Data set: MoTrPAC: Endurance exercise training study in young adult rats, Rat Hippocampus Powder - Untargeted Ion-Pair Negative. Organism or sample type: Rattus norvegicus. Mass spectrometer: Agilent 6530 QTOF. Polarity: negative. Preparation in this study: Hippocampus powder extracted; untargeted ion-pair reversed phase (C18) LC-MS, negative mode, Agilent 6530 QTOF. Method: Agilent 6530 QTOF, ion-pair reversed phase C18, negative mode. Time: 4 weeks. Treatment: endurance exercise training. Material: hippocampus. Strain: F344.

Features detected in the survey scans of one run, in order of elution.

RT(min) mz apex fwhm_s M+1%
15.15 589.342 1.6e3 4 -
15.15 799.138 1.3e3 4 -
15.15 540.291 1.2e3 4 -
15.15 1104.045 1.2e3 4 -
15.15 1189.023 1.2e3 4 -
15.17 679.194 3.9e3 4 29
15.17 591.246 3.0e3 4 -
15.17 381.204 2.7e3 4 -
15.17 486.839 1.6e3 4 -
15.17 848.999 1.4e3 4 -
15.17 312.149 1.3e3 4 -
15.17 919.440 1.2e3 4 72
15.17 1089.516 1.2e3 4 -
15.22 673.368 3.3e3 7 37
15.22 571.853 2.8e3 4 -
15.22 425.258 2.3e3 5 -
15.22 130.944 1.7e3 8 -
15.22 471.264 1.2e3 7 -
15.22 606.327 1.2e3 7 -
15.22 903.183 1.1e3 4 -
15.23 526.297 4.2e3 5 31
15.23 527.337 3.9e3 6 -
15.23 924.371 3.8e3 5 49
15.23 716.257 3.3e3 5 -
15.23 1093.202 3.2e3 5 -
15.23 670.392 3.1e3 7 27
15.23 496.313 2.8e3 7 -
15.23 801.234 2.5e3 5 -
15.23 543.327 2.3e3 7 -
15.23 549.320 2.3e3 4 -
15.23 648.249 2.2e3 5 29
15.23 886.210 2.1e3 5 34
15.23 971.185 2.1e3 4 -
15.23 667.625 2.0e3 18 -
15.23 720.405 1.9e3 8 -
15.23 316.920 1.9e3 4 -
15.23 461.322 1.8e3 7 -
15.23 401.899 1.8e3 6 -
15.23 513.311 1.7e3 5 -
15.23 733.227 1.7e3 5 -
15.23 607.334 1.7e3 6 -
15.23 1141.142 1.6e3 4 -
15.23 493.338 1.3e3 7 -
15.23 628.358 1.2e3 4 -
15.23 758.346 1.2e3 4 -
15.23 369.219 1.1e3 5 -
15.25 687.384 4.7e3 8 38
15.25 1008.223 3.8e3 5 -
15.25 684.410 3.0e3 8 49
15.25 1178.176 2.9e3 5 -
15.25 1104.682 2.8e3 4 57
15.25 481.331 2.8e3 5 32
15.25 568.326 2.5e3 7 -
15.25 469.286 1.7e3 5 -
15.25 1056.163 1.6e3 6 -
15.25 1189.661 1.5e3 4 -
15.25 566.501 1.4e3 8 -
15.25 141.017 1.3e3 15 -
15.25 382.256 1.3e3 8 -
15.25 760.428 1.1e3 6 75
15.25 737.397 1.0e3 10 -
15.27 622.235 2.5e3 6 -
15.27 458.350 2.1e3 6 -
15.27 1026.318 2.0e3 7 -
15.27 707.211 1.4e3 7 -
15.27 772.365 1.4e3 5 -
15.27 652.382 1.3e3 9 -
15.27 526.459 1.1e3 7 -
15.27 398.330 1.1e3 4 -
15.27 610.316 1.1e3 16 -
15.27 946.496 1.1e3 8 -
15.28 630.377 2.6e3 6 -
15.28 1019.651 2.3e3 9 64
15.28 1041.634 1.9e3 6 54
15.28 822.610 1.7e3 13 -
15.28 723.383 1.4e3 9 48
15.30 970.134 4.0e3 5 33
15.30 227.202 4.0e3 5 -
15.30 534.282 3.0e3 6 -
15.30 950.386 2.7e3 7 55
15.30 528.473 2.1e3 20 42
15.30 1023.643 1.8e3 5 42
15.30 1117.564 1.8e3 6 36
15.30 309.206 1.6e3 6 -
15.30 664.381 1.4e3 6 -
15.30 622.331 1.1e3 5 -
15.30 619.261 1.1e3 6 -
15.32 724.302 4.1e3 10 31
15.32 1134.657 3.6e3 6 53
15.32 540.337 2.9e3 7 43
15.32 1032.588 2.4e3 7 48
15.32 809.279 2.4e3 11 47
15.32 803.327 2.3e3 8 46
15.32 1131.679 2.2e3 6 57
15.32 112.986 1.9e3 7 -
15.32 312.176 1.9e3 10 -
15.32 806.499 1.6e3 8 -
15.32 494.333 1.6e3 15 -
15.32 891.282 1.5e3 7 -
15.32 351.222 1.4e3 5 -
